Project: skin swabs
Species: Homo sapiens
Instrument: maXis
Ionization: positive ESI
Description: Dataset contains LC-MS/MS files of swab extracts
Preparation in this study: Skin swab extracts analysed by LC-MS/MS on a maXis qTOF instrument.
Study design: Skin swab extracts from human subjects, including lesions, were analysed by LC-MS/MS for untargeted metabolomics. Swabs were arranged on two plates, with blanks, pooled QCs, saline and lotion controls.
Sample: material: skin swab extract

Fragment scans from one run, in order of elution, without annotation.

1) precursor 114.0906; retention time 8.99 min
vs above 70% of base peak: 114.091
m 10-30%: 113.040	113.093
w below 10%: 114.187

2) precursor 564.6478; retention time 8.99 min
vs above 70% of base peak: 564.644
m 10-30%: 228.118	310.302
w below 10%: 161.106	279.120	281.297	282.278	282.302	283.281	298.361	304.979	327.338	356.997	406.284	455.974	487.362	524.988	562.118

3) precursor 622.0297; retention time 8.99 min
vs above 70% of base peak: 622.030
m 10-30%: 175.129	286.081	340.207	479.355	552.873
w below 10%: 118.091	124.082	162.126	289.937	292.231	393.965	411.977	538.003	543.778	559.697	619.403	619.864

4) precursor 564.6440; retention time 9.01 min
vs above 70% of base peak: 564.640
m 10-30%: 228.118	310.307
w below 10%: 93.067	99.118	279.967	282.286	298.358	299.273	299.303	299.344	309.329	312.321	312.377	336.802	337.245	521.387	562.403

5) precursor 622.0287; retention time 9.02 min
vs above 70% of base peak: 622.027
s 30-70%: 117.089	233.174
m 10-30%: 98.983	115.111	118.090	121.975	229.915	235.184	245.022	291.930	292.221	292.936	333.936	371.969	540.005	558.018	620.259

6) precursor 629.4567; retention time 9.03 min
vs above 70% of base peak: 115.110	173.153
s 30-70%: 81.030	117.090	214.151	231.197	272.201	485.351
m 10-30%: 101.068	174.157	176.135	185.131	233.173	289.238	330.238	347.283	355.068	543.383

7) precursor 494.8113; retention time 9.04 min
vs above 70% of base peak: 318.793
s 30-70%: 228.117	246.803	288.074	297.149	426.790	475.397
m 10-30%: 121.011	226.806	235.809	284.808	289.121	290.773	363.998	366.242	381.790	489.800	492.373

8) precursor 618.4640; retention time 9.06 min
vs above 70% of base peak: 115.110	117.088	173.152	175.131
s 30-70%: 233.172
m 10-30%: 115.072	118.097	234.183	291.210	349.262	407.299
w below 10%: 101.096	133.083	176.138	231.200	309.249	448.990	559.513

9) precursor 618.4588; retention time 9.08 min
vs above 70% of base peak: 173.151	175.132
s 30-70%: 115.111	117.089	233.174
m 10-30%: 115.072	118.094	174.152	176.140	289.203	292.222	349.258	407.284
w below 10%: 101.098	191.123	226.099	307.221	574.982

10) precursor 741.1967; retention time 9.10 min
vs above 70% of base peak: 299.061	503.106
s 30-70%: 281.049	355.066	359.029	429.095
m 10-30%: 221.081	225.041	239.097	282.047	295.099	301.060	328.967	341.017	415.032	431.085	504.106	505.104

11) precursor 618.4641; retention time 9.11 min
vs above 70% of base peak: 117.091	173.153	175.132
s 30-70%: 115.110	233.175
m 10-30%: 98.981	101.093	176.135	231.199	233.125	291.213
w below 10%: 99.079	116.114	189.984	231.153	307.043	350.259	505.386

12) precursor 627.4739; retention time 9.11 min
vs above 70% of base peak: 173.153
m 10-30%: 115.112	116.115	117.089	175.133	214.152	231.194	233.172	272.197	301.217	369.265	429.291
w below 10%: 81.029	174.154	177.142	232.197	330.237	620.446

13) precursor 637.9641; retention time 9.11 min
vs above 70% of base peak: 637.965
s 30-70%: 115.109	173.155	231.193
m 10-30%: 117.088	175.179	176.134	190.901	214.148	232.197	271.145	301.212	396.388	429.973	503.359	602.422	621.402	631.967

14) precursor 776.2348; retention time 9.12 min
vs above 70% of base peak: 299.060	355.067	356.069
s 30-70%: 225.042	265.015	267.002	281.054	300.065	341.015	359.039	371.107	372.102	373.101	429.084	445.120	446.125	503.104	776.231

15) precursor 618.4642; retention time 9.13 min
vs above 70% of base peak: 115.109	175.131
s 30-70%: 173.153	231.190	233.172
m 10-30%: 115.073	117.092	192.128	234.899	248.863	289.239	291.214	349.249	451.362	457.981	484.346	559.513	576.515

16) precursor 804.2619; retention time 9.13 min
vs above 70% of base peak: 173.154
s 30-70%: 175.134	255.153
m 10-30%: 160.137	174.159	231.187	233.171	267.058	272.188	328.257	371.107	485.360	487.319	659.467	735.490	778.036	788.041	801.578

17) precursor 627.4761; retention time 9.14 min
vs above 70% of base peak: 173.151
s 30-70%: 115.110	231.194
m 10-30%: 124.084	176.143	185.139	212.146	232.193	233.172	243.180	272.188	289.228	297.074	320.016	502.353	544.405	625.312	627.477

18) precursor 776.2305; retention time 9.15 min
vs above 70% of base peak: 355.061	371.101
s 30-70%: 268.012	281.051	299.062	373.090	445.119	447.123	519.143	694.008
m 10-30%: 115.064	147.066	228.117	266.992	278.971	287.146	357.069	521.108

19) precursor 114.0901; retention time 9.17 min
vs above 70% of base peak: 114.091
s 30-70%: 113.069
m 10-30%: 114.123
w below 10%: 113.307	113.552	114.410

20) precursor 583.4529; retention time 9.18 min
vs above 70% of base peak: 583.452
m 10-30%: 173.160	581.463
w below 10%: 224.202	229.120	231.165	236.995	281.267	289.804	291.145	311.038	354.076	537.536	538.540	541.429	580.644	580.681	581.537

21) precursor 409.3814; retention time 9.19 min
vs above 70% of base peak: 409.387
m 10-30%: 98.987	123.114	165.160	177.149	189.163	190.167	241.113	269.226	275.930	281.912	315.298	323.827	327.323	361.325	361.968	363.309	390.271

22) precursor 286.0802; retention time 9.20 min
vs above 70% of base peak: 228.121
s 30-70%: 80.949
m 10-30%: 116.975	202.874	210.878	215.886	230.103	230.867	235.888	243.887	244.893	261.902	263.871	264.890	269.276	281.910	284.293	286.077

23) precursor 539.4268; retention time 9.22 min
vs above 70% of base peak: 539.428
m 10-30%: 282.280	536.615	537.532	537.626
w below 10%: 98.997	115.114	166.060	172.860	175.017	207.031	281.302	283.280	291.215	299.310	355.077	419.956	513.824

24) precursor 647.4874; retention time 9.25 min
vs above 70% of base peak: 117.090	173.154	175.134
s 30-70%: 115.111	233.176	349.261	645.463
m 10-30%: 101.097	115.075	116.112	159.135	174.160	229.120	291.219	407.305	523.393	523.423	645.620

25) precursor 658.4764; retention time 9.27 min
vs above 70% of base peak: 115.111	173.152
s 30-70%: 243.175
m 10-30%: 117.089	174.151	175.133	214.153	231.195	272.197	289.239	307.246	313.201	369.258	371.240	429.277	445.309	485.348	619.439

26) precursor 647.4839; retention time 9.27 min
vs above 70% of base peak: 173.152
s 30-70%: 115.110	117.088	175.131	233.172	645.466
m 10-30%: 175.156	176.139	231.198	234.177	291.210	349.256
w below 10%: 99.067	173.114	292.210	309.232	380.207	465.413

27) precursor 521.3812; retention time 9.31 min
vs above 70% of base peak: 521.380
m 10-30%: 355.274
w below 10%: 98.930	208.031	277.173	282.046	314.151	315.066	327.255	328.260	328.849	348.970	353.065	356.284	377.267	438.971	459.820	461.412

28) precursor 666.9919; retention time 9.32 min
vs above 70% of base peak: 173.154	666.995
s 30-70%: 98.034	115.116	167.091	174.152	176.139	233.175	269.714	272.189	272.700	297.296	327.213	424.256	501.121	563.378	664.459	665.008

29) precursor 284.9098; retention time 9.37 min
vs above 70% of base peak: 228.115
s 30-70%: 202.865	215.887	245.878	261.896
m 10-30%: 106.074	115.963	171.026	174.862	217.881	231.864	232.855	243.126	243.884	243.916	251.909	263.901	283.156

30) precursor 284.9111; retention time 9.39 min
vs above 70% of base peak: 215.887
s 30-70%: 80.948	98.960	126.966	129.061	223.880	228.115	230.862	235.913	243.881	261.899	279.868
m 10-30%: 101.070	162.085	202.864	204.867	225.884	240.865

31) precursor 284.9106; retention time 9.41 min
vs above 70% of base peak: 228.119
s 30-70%: 97.101	197.878	204.858	230.861	243.879	261.885	261.906	280.905
m 10-30%: 80.943	117.978	216.888	233.904	245.873	256.888	263.883	279.904	283.247

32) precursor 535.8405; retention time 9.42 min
vs above 70% of base peak: 489.807
s 30-70%: 282.274	299.302	318.792	490.808
m 10-30%: 228.128	246.806	273.797	283.288	290.796	316.804	326.817	361.790	363.783	469.803	471.785	471.815	491.806

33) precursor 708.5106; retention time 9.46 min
vs above 70% of base peak: 383.138	551.323	663.456	664.447	708.519
s 30-70%: 384.138	495.260	496.266	552.331	607.393	608.394
m 10-30%: 115.112	204.085	228.127	289.219	439.204	439.230	706.805

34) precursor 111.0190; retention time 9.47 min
vs above 70% of base peak: 88.005	91.010

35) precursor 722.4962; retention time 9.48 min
vs above 70% of base peak: 663.450	664.458
s 30-70%: 439.203	495.273	551.331	607.394
m 10-30%: 227.228	240.119	306.329	440.193	463.061	533.424	552.337	619.424	679.981	685.439	719.687	720.293

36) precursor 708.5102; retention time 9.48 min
vs above 70% of base peak: 327.078	663.461
s 30-70%: 131.102	227.197	232.181	273.209	345.096	384.137	440.198	449.128	466.343	495.304	543.358	552.327	651.590	664.463	706.949	708.517

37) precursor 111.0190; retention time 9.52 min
vs above 70% of base peak: 88.009	97.000	111.017
m 10-30%: 100.021

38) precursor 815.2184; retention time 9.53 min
vs above 70% of base peak: 355.067	356.068
s 30-70%: 299.059
m 10-30%: 225.047	239.092	281.050	300.079	322.071	326.960	357.073	359.025	400.990	415.035	418.995	429.111	503.105	504.113	577.496

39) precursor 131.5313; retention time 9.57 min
vs above 70% of base peak: 112.014
s 30-70%: 109.987	111.010	111.026	121.967
m 10-30%: 122.970

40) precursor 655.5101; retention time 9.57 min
vs above 70% of base peak: 655.506
m 10-30%: 281.043	381.322	451.921	504.825	514.258	551.052	653.089	653.520	653.691
w below 10%: 180.062	251.036	369.355	429.268	540.321	554.886	561.546	617.440

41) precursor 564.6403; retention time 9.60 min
vs above 70% of base peak: 564.643
m 10-30%: 135.113	247.049	282.285
w below 10%: 169.133	217.183	255.942	271.772	281.295	284.085	309.956	310.314	322.011	463.202	489.812	561.388	562.638	562.941

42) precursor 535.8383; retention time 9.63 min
vs above 70% of base peak: 318.790	408.794	471.800
s 30-70%: 228.109	228.791	282.277	282.297	299.302	316.782	363.798	381.801	426.799	453.782	489.807	489.826	512.812
m 10-30%: 289.792	296.808

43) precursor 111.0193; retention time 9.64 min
vs above 70% of base peak: 100.948

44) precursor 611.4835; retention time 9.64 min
vs above 70% of base peak: 611.481
m 10-30%: 107.966	175.070	213.141	280.264	409.000	409.029	460.872	550.633	551.627
w below 10%: 207.087	231.088	297.259	327.338	370.328	391.000	608.497	609.733

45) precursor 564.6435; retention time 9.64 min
vs above 70% of base peak: 564.647
m 10-30%: 228.117	282.274	310.312
w below 10%: 189.952	216.076	227.196	298.340	299.305	312.370	327.338	353.961	373.773	405.341	457.719	521.769	562.111	562.616

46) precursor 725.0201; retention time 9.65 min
vs above 70% of base peak: 725.029
s 30-70%: 173.149	685.433
m 10-30%: 101.103	175.131	234.181	301.212	306.938	330.240	369.270	387.246	545.414	553.334	568.447	600.459	686.446	686.491	693.102

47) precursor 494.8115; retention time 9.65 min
vs above 70% of base peak: 274.794	453.786	489.807
s 30-70%: 183.219	208.881	228.118	251.046	275.795	300.028	318.797	320.015	401.167	408.795	447.393	490.823
m 10-30%: 221.147	426.804	427.782

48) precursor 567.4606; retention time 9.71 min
vs above 70% of base peak: 567.456
m 10-30%: 564.642	565.645
w below 10%: 185.139	220.032	282.273	299.358	310.306	310.332	311.324	327.339	329.168	437.881	489.346	500.880	521.320	525.350	565.567

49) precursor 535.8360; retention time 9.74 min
vs above 70% of base peak: 489.801
s 30-70%: 274.802	318.790
m 10-30%: 229.804	246.810	282.276	283.280	316.791	336.801	341.797	363.792	397.796	409.989	453.788	465.790	471.798	472.797	487.806

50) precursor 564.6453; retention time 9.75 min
vs above 70% of base peak: 564.643
m 10-30%: 284.283	310.308
w below 10%: 184.946	227.206	228.122	282.276	282.305	298.361	311.304	311.970	322.018	376.213	472.449	500.838	519.450	539.789	544.318

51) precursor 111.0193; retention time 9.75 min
vs above 70% of base peak: 97.010	111.018
s 30-70%: 91.004

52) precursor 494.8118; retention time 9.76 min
vs above 70% of base peak: 318.792
s 30-70%: 142.958	177.128	217.861	273.788	274.803	336.799	338.842	349.737	363.792	364.796	408.794	427.806	489.801	490.819
m 10-30%: 139.146	183.155	289.782

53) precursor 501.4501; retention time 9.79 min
vs above 70% of base peak: 227.197
m 10-30%: 162.987	171.133	178.032	198.153	199.169	208.077	212.819	226.987	228.204	262.057	298.037	356.953	457.995	465.163	475.400	499.385
w below 10%: 279.911

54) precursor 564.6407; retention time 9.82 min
vs above 70% of base peak: 564.644
m 10-30%: 298.345	310.312	373.233	562.635
w below 10%: 191.176	228.091	228.122	283.251	297.345	299.309	309.019	371.842	415.000	487.372	519.034	550.477	562.403

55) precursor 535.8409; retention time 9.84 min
vs above 70% of base peak: 318.791	489.813
s 30-70%: 282.279	299.302	408.788	426.791	453.778	471.809	510.841
m 10-30%: 106.023	244.788	255.233	274.798	363.792	381.808	456.983	490.824	507.816

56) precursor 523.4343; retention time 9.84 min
vs above 70% of base peak: 523.439
m 10-30%: 82.943	90.977	175.941	191.898	221.136	222.075	228.109	271.243	275.170	277.129	278.188	299.348	311.186	324.931	336.974	390.958	520.564

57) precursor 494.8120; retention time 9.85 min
vs above 70% of base peak: 489.805
s 30-70%: 262.860	273.789	274.794	316.798	318.793	363.784	471.791	490.810
m 10-30%: 228.125	265.115	269.134	272.258	335.052	357.757	379.802	460.967	479.144

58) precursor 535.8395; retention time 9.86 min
vs above 70% of base peak: 489.803
s 30-70%: 274.800	316.795	363.788	381.801	453.794	490.807
m 10-30%: 184.890	229.809	264.264	282.278	289.810	290.793	318.789	324.979	408.781	426.799	471.788

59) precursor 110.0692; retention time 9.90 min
vs above 70% of base peak: 110.070
m 10-30%: 90.507	91.504	99.513

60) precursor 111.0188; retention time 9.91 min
vs above 70% of base peak: 87.997

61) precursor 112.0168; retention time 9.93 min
vs above 70% of base peak: 112.016
s 30-70%: 100.012
m 10-30%: 82.954	98.005	109.017

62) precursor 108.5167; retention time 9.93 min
vs above 70% of base peak: 92.047

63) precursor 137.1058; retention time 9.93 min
vs above 70% of base peak: 137.105
s 30-70%: 136.087
m 10-30%: 136.059	136.107	137.065
w below 10%: 136.128	137.048

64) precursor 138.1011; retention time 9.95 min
vs above 70% of base peak: 138.101
w below 10%: 97.080

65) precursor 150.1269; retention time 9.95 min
vs above 70% of base peak: 150.125
m 10-30%: 91.052	108.960	109.079	133.079	134.070
w below 10%: 82.944	104.052

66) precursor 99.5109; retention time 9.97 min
vs above 70% of base peak: 97.007
s 30-70%: 78.999	87.003	88.003	88.999	91.005
m 10-30%: 74.935	79.995	83.994	92.945	94.942	98.006

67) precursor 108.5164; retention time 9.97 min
vs above 70% of base peak: 98.012
s 30-70%: 87.002
m 10-30%: 96.010
w below 10%: 100.023

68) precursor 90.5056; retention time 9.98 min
vs above 70% of base peak: 87.002
s 30-70%: 83.995	88.004	89.000
m 10-30%: 77.997	79.016	85.006

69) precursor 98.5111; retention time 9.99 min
vs above 70% of base peak: 87.003
s 30-70%: 88.002	97.007
m 10-30%: 78.996	82.997	90.008	96.008
w below 10%: 77.989	77.998	91.004

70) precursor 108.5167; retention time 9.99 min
vs above 70% of base peak: 87.002
m 10-30%: 90.900	96.009	98.011	99.016	100.938
w below 10%: 88.099	97.986	98.908

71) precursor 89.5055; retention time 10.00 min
vs above 70% of base peak: 87.003
s 30-70%: 77.999	88.003
w below 10%: 76.992	78.997	82.997	83.995

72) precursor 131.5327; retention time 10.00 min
vs above 70% of base peak: 111.018
s 30-70%: 113.961
m 10-30%: 90.900	111.152	114.935	115.965	116.954	116.966	118.966	120.965	124.961	126.961	128.028
w below 10%: 109.102
